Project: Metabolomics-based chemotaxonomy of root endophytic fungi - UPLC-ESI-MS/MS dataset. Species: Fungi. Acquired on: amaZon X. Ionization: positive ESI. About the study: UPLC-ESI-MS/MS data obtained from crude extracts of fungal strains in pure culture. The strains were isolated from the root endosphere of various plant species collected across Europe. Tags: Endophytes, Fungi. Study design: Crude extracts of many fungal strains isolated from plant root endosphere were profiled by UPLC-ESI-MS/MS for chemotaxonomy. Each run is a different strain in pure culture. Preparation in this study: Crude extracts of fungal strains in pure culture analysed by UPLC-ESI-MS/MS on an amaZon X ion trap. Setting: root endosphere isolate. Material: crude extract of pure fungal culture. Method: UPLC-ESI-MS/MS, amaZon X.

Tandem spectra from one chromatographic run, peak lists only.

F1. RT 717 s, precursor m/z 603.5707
strong (>30%): 559.243 515.281 560.234
medium (5-30%): 585.184 313.107 516.321 541.257 586.179 269.165 561.237 349.163 542.268 365.182
weak (<5%): 314.102

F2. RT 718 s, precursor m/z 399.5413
strong (>30%): 381.279 217.045 357.066 370.219 356.126
medium (5-30%): 249.052 283.116 383.278 291.749 133.116 136.022 380.298 352.150 231.272 308.110 266.061 224.866 296.334

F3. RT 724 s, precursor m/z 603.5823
strong (>30%): 559.246 515.261 560.260
medium (5-30%): 585.202 541.229 349.168 313.150 586.146 516.290 269.102 561.222 365.240 542.228
weak (<5%): 314.078

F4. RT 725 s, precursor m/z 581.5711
strong (>30%): 563.209 545.222 546.188
medium (5-30%): 564.156 535.234 291.131 536.249 273.118 563.594 537.284 547.158 564.990 517.207 327.191 203.034
weak (<5%): 565.315 562.491 519.226

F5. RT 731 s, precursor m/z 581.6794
strong (>30%): 563.170 545.214 546.219 563.936
medium (5-30%): 537.229 519.270 563.493 564.182 564.542 247.193 517.232 535.284 520.278 562.399 343.209 565.005 501.242 518.232

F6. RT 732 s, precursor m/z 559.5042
strong (>30%): 515.280 541.241 516.244
medium (5-30%): 365.199 542.265 313.146 517.308 269.109
weak (<5%): 323.168 259.122

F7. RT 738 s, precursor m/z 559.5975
strong (>30%): 515.272 541.228 516.263
medium (5-30%): 542.232 313.070 365.223 323.186 269.110
weak (<5%): 407.197 259.048

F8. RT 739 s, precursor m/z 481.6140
strong (>30%): 355.193
medium (5-30%): 356.183 357.163 438.259 463.272 464.218
weak (<5%): 366.147 282.178

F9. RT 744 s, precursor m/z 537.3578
strong (>30%): 519.238 247.172 520.221
medium (5-30%): 343.231 177.107 501.250 491.280 248.152
weak (<5%): 301.238

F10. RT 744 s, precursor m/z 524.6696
strong (>30%): 359.186 313.251 359.700 505.275 479.310 360.203
medium (5-30%): 360.740 506.282 507.303 331.252 325.257 361.249 371.228 480.373 357.759 314.184 285.229 357.306

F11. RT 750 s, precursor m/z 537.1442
strong (>30%): 519.216 520.271
medium (5-30%): 247.161 517.235 518.287 369.176 501.277 273.107 502.243 343.231 491.286 177.077 475.283 245.190
weak (<5%): 341.197 370.191 473.353 372.723

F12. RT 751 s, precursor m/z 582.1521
strong (>30%): 563.190 537.217 545.265
medium (5-30%): 564.198 291.109 519.327 546.193 273.172 563.669 520.278 565.174 562.360 535.256 547.214 538.332 518.923 203.057 538.052

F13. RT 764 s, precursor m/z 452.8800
strong (>30%): 312.356
medium (5-30%): 313.358 172.224 406.279

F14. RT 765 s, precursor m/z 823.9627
strong (>30%): 575.491

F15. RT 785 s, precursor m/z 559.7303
strong (>30%): 515.270 367.180 541.230
medium (5-30%): 542.217 516.201 407.199 390.260 543.278 260.177 540.195 408.171 524.104 236.063 498.207 497.183 406.245 542.364 540.413

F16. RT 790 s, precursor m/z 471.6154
strong (>30%): 391.245 351.302 142.921 392.292 427.185
medium (5-30%): 188.116 454.110 455.341 452.298 426.293 453.191 387.116 355.303 267.057 462.186 454.459 455.034 430.241

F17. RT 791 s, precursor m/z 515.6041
strong (>30%): 496.273 497.470 498.297 495.313 499.275 238.124
medium (5-30%): 365.945 363.215 457.232 206.993 364.264 235.092 311.377 218.116 284.125 256.218 348.304 284.352

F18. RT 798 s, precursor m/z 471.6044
strong (>30%): 452.313 453.322 455.324 426.376 279.245 175.086 435.246 409.254 455.025
medium (5-30%): 301.144 245.232 454.309 438.214 427.202 419.164 417.202 437.260 321.278

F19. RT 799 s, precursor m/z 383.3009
strong (>30%): 341.121
medium (5-30%): 364.236 342.183 363.324 330.116 337.041 360.783 360.167 258.094 365.327 364.764 181.209 340.776 336.093 327.404 362.347 283.035 325.303

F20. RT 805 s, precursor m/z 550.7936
strong (>30%): 294.242
medium (5-30%): 295.248 300.272 532.403 282.278 370.312

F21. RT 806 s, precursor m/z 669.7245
strong (>30%): 651.370 317.242 653.426 373.217 652.389 650.374
medium (5-30%): 633.368 374.231 375.184 625.216 491.804 634.345 318.240 533.216 540.929
weak (<5%): 490.211 518.325 491.308

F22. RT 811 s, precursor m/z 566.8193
strong (>30%): 387.240 341.283 388.253 387.767
medium (5-30%): 388.746 342.258 415.169 507.237 359.311 389.227
weak (<5%): 524.401 386.748 417.191

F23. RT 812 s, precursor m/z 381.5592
strong (>30%): 336.262 327.241 361.866 326.178
medium (5-30%): 126.116 355.428 257.240 339.116 363.178 341.146 309.989 364.146 280.963 227.080

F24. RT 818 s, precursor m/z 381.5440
strong (>30%): 339.130 358.065 363.228
medium (5-30%): 203.022 308.241 368.116 255.084 360.181 372.741 123.981 339.280 259.147 320.944 362.254 302.116 257.178 241.303 277.199

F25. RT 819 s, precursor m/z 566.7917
strong (>30%): 524.377 550.349 522.397
medium (5-30%): 548.371 523.414 549.319 506.411

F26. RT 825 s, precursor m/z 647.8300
strong (>30%): 441.256 591.358
medium (5-30%): 385.188 442.256 592.320 329.129 347.193 291.123 386.274 235.075 630.372 351.169
weak (<5%): 593.329 629.356 369.069 628.235

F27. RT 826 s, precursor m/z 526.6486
strong (>30%): 270.278
medium (5-30%): 300.254 271.286 508.460 282.252

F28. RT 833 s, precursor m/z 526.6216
strong (>30%): 270.277
medium (5-30%): 300.315 271.258 508.447 282.276 283.310
weak (<5%): 301.275

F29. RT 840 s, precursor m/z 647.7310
strong (>30%): 441.287 591.343
medium (5-30%): 385.226 442.275 592.326 347.156 329.177 291.136 386.224 535.273 235.009 527.335 645.412 337.150 628.387 443.257 629.366

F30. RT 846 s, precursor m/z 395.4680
strong (>30%): 270.156
medium (5-30%): 271.151 269.139 349.268 265.226 251.174 377.270
weak (<5%): 199.155 272.163 201.079 239.146 225.197

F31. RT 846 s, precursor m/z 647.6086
strong (>30%): 441.260 591.320 527.346 385.209
medium (5-30%): 442.253 592.257 630.353 528.338 291.137 235.091 329.181 347.149 628.327 629.286 386.306 535.283 631.291 348.208

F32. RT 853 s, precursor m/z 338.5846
strong (>30%): 321.309 303.264
medium (5-30%): 322.266 304.289 135.150 149.155 191.199 163.214 177.203 198.217 240.218 247.219 254.186 219.172 114.122 205.198 123.146
weak (<5%): 111.147

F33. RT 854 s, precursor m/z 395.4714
strong (>30%): 270.106 271.135
medium (5-30%): 269.143 349.258 201.025 255.089 199.127 223.066 185.961 377.221 251.120 311.193 268.094 225.136 353.178 378.288 296.174 352.294

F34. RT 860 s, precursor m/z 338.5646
strong (>30%): 303.302 321.300 322.305
medium (5-30%): 304.281 149.151 254.222 163.164 191.149 177.092 268.294 240.218 109.113 282.279 205.173 247.289 265.295
weak (<5%): 226.204 121.150

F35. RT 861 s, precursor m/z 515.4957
strong (>30%): 497.368 498.303
medium (5-30%): 347.023 499.287 469.422 456.458 359.174 235.139 191.047 319.293 236.111 513.506 224.285 149.103 451.376 359.371 496.669 452.491

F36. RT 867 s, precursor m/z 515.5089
strong (>30%): 513.379 497.297 496.389 456.419
medium (5-30%): 498.259 235.141 233.167 499.433 217.084 498.474 234.152 495.401 311.301 470.341 473.568 472.492 347.331 349.084

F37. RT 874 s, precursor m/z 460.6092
strong (>30%): 442.362 443.339
medium (5-30%): 210.142 250.281 364.289 192.134 204.134 222.168 414.342 444.378 432.376 149.193 404.375
weak (<5%): 211.113 166.140 193.079 358.294 252.318

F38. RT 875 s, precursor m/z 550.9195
strong (>30%): 298.336 532.354 534.503
medium (5-30%): 535.289 504.361 505.375 299.299 227.200 533.356 487.325 549.359 531.372 269.182 300.278 283.152 405.249 277.178 508.218

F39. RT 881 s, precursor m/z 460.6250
strong (>30%): 442.331 443.356
medium (5-30%): 210.205 265.294 415.311 176.122 366.309 425.338 346.345 192.153 382.382 222.109 424.348 149.151 233.210 204.108 178.087 444.273

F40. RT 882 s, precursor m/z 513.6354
strong (>30%): 496.410 497.403 283.244 467.382 468.439 415.320 456.344 494.368 256.286 327.222 233.229 495.324 264.133 257.307
medium (5-30%): 502.897 311.314 397.303 469.316

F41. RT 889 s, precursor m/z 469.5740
strong (>30%): 452.440 453.397
medium (5-30%): 451.251 283.109 425.310 467.373
weak (<5%): 270.268 230.236

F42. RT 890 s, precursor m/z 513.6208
strong (>30%): 471.246 283.251 494.382 327.141 495.305 256.266 496.469 469.392 452.398 284.246
medium (5-30%): 472.241 467.157 257.292 468.444 262.139 457.309 497.338 258.094

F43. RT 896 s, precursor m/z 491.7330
strong (>30%): 474.398
medium (5-30%): 473.346 475.410 235.151 352.277
weak (<5%): 353.392

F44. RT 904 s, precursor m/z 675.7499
strong (>30%): 541.278 419.122 389.128 657.450
medium (5-30%): 450.201 542.285 645.345 658.366 420.102 655.311 390.153 285.062 339.165 657.064 478.400 522.334 437.092 543.413

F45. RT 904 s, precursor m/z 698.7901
strong (>30%): 501.309 519.312 653.317 385.280
medium (5-30%): 502.363 654.332 520.301 386.306 517.292 533.201 635.264 503.398
weak (<5%): 655.276 515.294 518.394

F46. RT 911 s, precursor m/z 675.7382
strong (>30%): 450.259 673.401 673.055 658.422 657.402
medium (5-30%): 451.256 656.455 541.361 672.715 432.179 389.088 629.338 419.230 335.221 563.381 659.432 391.298 545.424

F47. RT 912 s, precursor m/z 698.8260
strong (>30%): 653.340 501.357 519.276 385.284 654.305
medium (5-30%): 502.329 693.467 417.105 520.316 680.461 696.456 682.396 692.442 681.323 635.270 419.256 679.365 420.336

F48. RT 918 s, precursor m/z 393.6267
strong (>30%): 268.151 269.147
medium (5-30%): 267.170 335.255 199.116 309.227 211.130 251.135 225.105
weak (<5%): 283.230 253.137 375.359 249.174 173.081

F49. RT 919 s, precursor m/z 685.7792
strong (>30%): 666.537 667.428 429.459 615.554 638.334 605.178 533.459 426.178 431.147 621.858 683.346 642.303
medium (5-30%): 534.397 341.147 595.397 514.459 668.335 394.334

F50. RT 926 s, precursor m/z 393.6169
strong (>30%): 268.165 269.136
medium (5-30%): 267.161 335.277 199.127 211.132 251.128 375.296 309.200
weak (<5%): 336.253 291.226 323.254 213.150

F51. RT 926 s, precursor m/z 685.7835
strong (>30%): 269.178 683.472 220.053 376.834 328.053 545.333 291.678 424.366 480.024 532.429 669.397
medium (5-30%): 347.397 620.834 429.877 647.425 668.556 558.272 641.584

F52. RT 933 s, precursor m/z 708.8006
strong (>30%): 663.394 664.281
medium (5-30%): 607.350 608.324 663.691

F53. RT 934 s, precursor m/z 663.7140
strong (>30%): 607.308 551.267 608.290
medium (5-30%): 552.282 495.205 609.301 496.274 553.292

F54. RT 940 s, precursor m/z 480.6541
strong (>30%): 462.360 463.355 254.296
medium (5-30%): 283.109 272.291 239.093 265.241 464.407 458.775 435.249 465.183 459.795 459.242 458.043
weak (<5%): 177.142 437.045 328.254 392.240

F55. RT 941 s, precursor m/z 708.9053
strong (>30%): 663.395 664.362
medium (5-30%): 607.357 608.356 665.355

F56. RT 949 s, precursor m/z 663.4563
strong (>30%): 607.284 551.298 608.323
medium (5-30%): 552.265 495.214 661.438 659.365
weak (<5%): 655.562 496.274

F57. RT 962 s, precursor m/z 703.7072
strong (>30%): 569.329 389.132 685.429 419.221 570.306 420.162
medium (5-30%): 673.354 701.452 684.334 593.399 686.435 674.346 666.274 686.248 285.078 390.023 329.096 670.852

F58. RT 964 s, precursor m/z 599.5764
strong (>30%): 319.185 583.318 317.252 565.378 580.378 371.290
medium (5-30%): 582.438 581.381 573.341 415.255 455.330 481.329 320.109 445.311 537.240 447.408 539.390 447.200

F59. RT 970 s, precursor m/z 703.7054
strong (>30%): 697.090 697.450 699.175 696.776 697.765 686.452 699.418 698.930 701.493 684.479
medium (5-30%): 699.662 698.084 685.419 698.440 698.717 699.975 569.288 389.169

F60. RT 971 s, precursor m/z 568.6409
strong (>30%): 317.062 252.248 371.180 551.330
medium (5-30%): 327.202 313.129 550.418 295.145 523.346 318.056 316.048 549.385 552.402 553.302 312.292 311.369 392.215 550.606
